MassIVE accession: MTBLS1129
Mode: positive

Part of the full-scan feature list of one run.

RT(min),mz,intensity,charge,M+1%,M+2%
3.97,797.480,8.1e3,-,-,-
3.97,893.407,3.9e3,-,-,-
3.98,890.945,1.9e4,-,-,-
3.98,760.585,1.8e4,-,-,-
3.98,688.828,7.4e3,-,-,-
3.98,631.425,6.6e3,-,-,-
3.98,893.053,5.4e3,-,-,-
3.98,985.798,4.8e3,-,-,-
3.98,739.962,4.7e3,-,-,-
3.98,759.103,4.5e3,-,-,-
3.98,985.977,4.3e3,-,-,-
3.98,832.587,3.8e3,-,-,-
3.98,757.558,1.4e4,-,-,-
3.98,631.505,4.1e3,-,-,-
3.99,904.060,4.7e3,-,-,-
3.99,832.339,4.4e3,-,-,-
3.99,782.562,6.5e3,-,-,-
4.00,830.416,5.3e3,-,-,-
4.02,714.365,5.8e3,-,-,-
4.02,836.437,5.4e3,-,-,-
4.02,158.961,2.8e3,-,-,-
4.02,141.958,2.7e3,-,-,-
4.03,722.388,7.4e3,-,-,-
4.03,864.783,3.7e3,-,-,-
4.03,219.899,2.4e3,-,-,-
4.03,723.523,1.1e4,-,-,-
4.03,723.655,8.3e3,-,-,-
4.03,994.587,6.4e3,-,-,-
4.03,412.779,2.4e3,-,-,-
4.04,837.654,9.7e3,-,-,-
4.04,692.155,7.5e3,-,-,-
4.04,837.864,7.0e3,-,-,-
4.04,936.261,6.3e3,-,-,-
4.04,690.806,5.8e3,-,-,-
4.04,992.774,4.9e3,-,-,-
4.04,834.290,4.6e3,-,-,-
4.04,787.599,4.3e3,-,-,-
4.04,257.979,3.6e3,-,-,-
4.04,690.107,2.5e3,-,-,-
4.04,795.825,1.2e4,-,-,-
